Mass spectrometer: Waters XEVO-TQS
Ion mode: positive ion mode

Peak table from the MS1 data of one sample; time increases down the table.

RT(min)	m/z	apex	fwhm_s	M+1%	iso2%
0.15	144.637	1.8e6	24	-	-
0.19	139.449	5.1e6	16	-	-
0.19	159.238	2.1e6	8	-	-
0.19	158.982	2.0e6	31	-	-
0.19	97.886	1.2e6	14	-	-
0.22	139.962	9.3e6	12	-	-
0.22	139.706	8.9e6	14	-	-
0.22	139.770	8.4e6	12	-	-
0.22	139.577	8.3e6	12	-	-
0.22	139.898	8.3e6	14	-	-
0.22	139.834	7.7e6	14	-	-
0.22	140.090	7.6e6	14	-	-
0.22	139.513	7.3e6	12	-	-
0.22	139.642	7.0e6	12	-	-
0.22	140.218	6.8e6	14	-	-
0.22	140.154	6.7e6	14	-	-
0.22	156.100	2.6e6	12	-	-
0.22	155.716	2.3e6	12	-	-
0.22	219.369	1.5e6	12	-	-
0.22	155.780	1.5e6	8	-	-
0.22	155.588	1.4e6	8	-	-
0.25	140.026	8.4e6	12	-	-
0.25	171.021	1.9e6	24	-	-
0.29	128.947	6.2e6	16	-	-
0.29	129.011	5.4e6	14	-	-
0.29	129.203	5.3e6	16	-	-
0.29	128.755	5.2e6	16	-	-
0.29	128.819	4.7e6	27	-	-
0.29	269.061	1.8e6	16	-	-
0.32	269.189	1.8e6	20	-	-
0.32	178.321	1.3e6	20	-	-
0.36	56.129	2.3e6	12	-	-
0.36	161.671	2.2e6	14	-	-
0.36	135.223	1.8e6	8	-	-
0.36	194.075	1.5e6	20	-	-
0.39	59.267	2.1e7	12	-	-
0.39	59.075	1.9e7	16	-	-
0.39	59.459	1.8e7	12	-	-
0.39	58.627	1.2e7	16	-	-
0.39	60.868	7.8e6	14	-	-
0.39	58.499	7.0e6	12	-	-
0.39	60.484	6.7e6	14	-	-
0.39	60.548	6.3e6	12	-	-
0.39	60.676	6.2e6	12	-	-
0.39	61.317	5.4e6	20	-	-
0.39	149.760	4.6e6	8	-	-
0.39	158.469	3.5e6	16	-	-
0.39	176.144	3.4e6	16	-	-
0.39	175.760	3.3e6	10	-	-
0.39	177.489	3.1e6	14	-	-
0.39	56.321	2.4e6	8	-	-
0.39	58.370	2.2e6	8	-	-
0.39	56.193	2.0e6	18	-	-
0.39	217.640	1.5e6	12	-	-
0.39	143.484	1.5e6	12	-	-
0.42	59.908	6.2e7	14	-	-
0.42	60.036	6.1e7	14	-	-
0.42	60.100	5.9e7	14	-	-
0.42	59.779	5.6e7	14	-	-
0.42	60.356	3.9e7	12	-	-
0.42	60.420	2.0e7	12	-	-
0.42	58.883	1.7e7	14	-	-
0.42	60.932	8.0e6	14	-	-
0.42	60.612	7.1e6	12	-	-
0.42	157.893	6.2e6	65	-	-
0.42	175.696	3.6e6	14	-	-
0.42	175.824	3.3e6	14	-	-
0.42	176.080	3.2e6	14	-	-
0.42	56.001	2.6e6	10	-	-
0.42	217.512	2.0e6	12	-	-
0.42	218.537	1.8e6	16	-	-
0.42	144.765	1.6e6	35	-	-
0.42	134.967	1.4e6	10	-	-
0.46	59.844	6.0e7	14	-	-
0.46	60.164	5.9e7	14	-	-
0.46	59.972	5.9e7	14	-	-
0.46	59.715	5.5e7	16	-	-
0.46	60.228	5.0e7	14	-	-
0.46	60.292	4.7e7	12	-	-
0.46	59.587	4.0e7	14	-	-
0.46	59.523	3.0e7	12	-	-
0.46	58.947	2.0e7	16	-	-
0.46	59.395	1.9e7	12	-	-
0.46	59.203	1.9e7	14	-	-
0.46	59.139	1.9e7	14	-	-
0.46	59.331	1.8e7	12	-	-
0.46	59.011	1.8e7	16	-	-
0.46	58.819	1.7e7	14	-	-
0.46	58.755	1.6e7	14	-	-
0.46	58.691	1.3e7	14	-	-
0.46	58.563	1.1e7	14	-	-
0.46	61.060	8.3e6	12	-	-
0.46	61.124	8.2e6	12	-	-
0.46	61.253	7.2e6	14	-	-
0.46	60.996	7.1e6	12	-	-
0.46	61.188	6.6e6	16	-	-
0.46	175.952	4.3e6	12	-	-
0.46	176.016	4.2e6	10	-	-
0.46	61.381	3.7e6	14	-	-
0.46	176.464	3.0e6	14	-	-
0.46	219.241	3.0e6	35	-	-
0.46	55.809	2.3e6	10	-	-
0.46	55.681	2.2e6	10	-	-
0.46	174.351	2.1e6	10	-	-
0.46	145.341	2.0e6	14	-	-
0.46	55.745	1.9e6	18	-	-
0.46	177.809	1.9e6	12	-	-
0.46	170.957	1.9e6	24	-	-
0.46	215.079	1.8e6	39	-	-
0.46	73.934	1.7e6	35	-	-
0.46	195.996	1.3e6	14	-	-
0.46	180.051	1.3e6	16	-	-
0.46	194.139	1.3e6	14	-	-
0.46	171.341	1.1e6	18	-	-
0.49	181.459	5.9e6	14	-	-
0.49	149.824	3.6e6	16	-	-
0.49	215.335	3.4e6	14	-	-
0.49	116.587	3.0e6	10	-	-
0.49	179.538	2.6e6	10	-	-
0.49	217.961	2.5e6	16	-	-
0.49	182.100	2.1e6	12	-	-
0.49	139.065	1.8e6	24	-	-
0.49	336.743	1.8e6	10	-	-
0.49	241.078	1.8e6	29	-	-
0.49	178.065	1.7e6	18	-	-
0.49	174.031	1.7e6	55	-	-
0.49	217.384	1.6e6	18	-	-
0.49	124.912	1.5e6	41	-	-
0.53	279.754	2.0e6	35	-	-
0.53	188.183	1.8e6	14	-	-
0.53	337.383	1.4e6	22	-	-
0.56	140.218	7.6e6	12	-	-
0.56	200.030	6.3e6	10	-	-
0.56	199.774	4.9e6	18	-	-
0.56	158.661	1.3e6	12	-	-
0.59	140.154	9.4e6	12	-	-
0.59	140.090	9.0e6	12	-	-
0.59	140.026	8.9e6	12	-	-
0.59	139.770	8.7e6	12	-	-
0.59	139.962	8.7e6	12	-	-
0.59	139.834	8.1e6	14	-	-
0.59	139.706	8.0e6	14	-	-
0.59	139.577	6.8e6	14	-	-
0.59	140.282	6.4e6	14	-	-
0.59	199.710	4.0e6	12	-	-
0.59	156.100	2.7e6	12	-	-
0.59	217.000	1.9e6	22	-	-
0.59	161.927	1.7e6	37	-	-
0.59	337.063	1.7e6	20	-	-
0.59	188.696	1.4e6	12	-	-
0.63	139.898	9.2e6	12	-	-
0.63	202.080	8.0e6	12	-	-
0.63	139.642	7.4e6	12	-	-
0.63	158.854	2.5e6	41	-	-
0.63	156.036	2.4e6	10	-	-
0.63	218.921	2.1e6	8	-	-
0.63	128.690	1.4e6	10	-	-
0.63	200.543	1.4e6	12	-	-
0.66	155.844	3.0e6	14	-	-
0.66	171.149	1.5e6	14	-	-
0.73	60.868	7.4e6	14	-	-
0.73	175.696	3.8e6	12	-	-
0.73	158.469	3.5e6	14	-	-
0.73	86.742	3.3e6	29	-	-
0.73	87.319	3.0e6	10	-	-
0.73	219.177	2.7e6	35	-	-
0.73	181.908	2.2e6	20	-	-
0.73	139.001	2.0e6	16	-	-
0.73	184.597	2.0e6	31	-	-
0.73	218.153	1.9e6	12	-	-
0.73	165.001	1.3e6	18	-	-
0.76	60.100	5.9e7	16	-	-
0.76	59.844	5.9e7	16	-	-
0.76	60.164	5.6e7	14	-	-
0.76	60.292	5.5e7	14	-	-
0.76	60.356	4.0e7	14	-	-
0.76	59.523	3.1e7	14	-	-
0.76	58.755	1.9e7	16	-	-
0.76	59.075	1.9e7	14	-	-
0.76	59.203	1.7e7	14	-	-
0.76	59.459	1.7e7	14	-	-
0.76	58.883	1.7e7	14	-	-
0.76	58.691	1.6e7	16	-	-
0.76	59.267	1.6e7	16	-	-
0.76	60.932	8.0e6	16	-	-
0.76	60.996	7.3e6	14	-	-
0.76	181.395	6.8e6	16	-	-
0.76	61.317	5.0e6	16	-	-
0.76	175.888	4.1e6	12	-	-
0.76	161.095	3.7e6	41	-	-
0.76	61.381	3.6e6	16	-	-
0.76	176.272	3.5e6	16	-	-
0.76	176.144	3.3e6	10	-	-
0.76	175.568	3.0e6	18	-	-
0.76	279.562	2.7e6	41	-	-
0.76	176.400	2.7e6	8	-	-
0.76	138.873	2.7e6	27	-	-
0.76	55.681	2.3e6	8	-	-
0.76	175.504	2.3e6	35	-	-
0.76	135.031	2.2e6	14	-	-
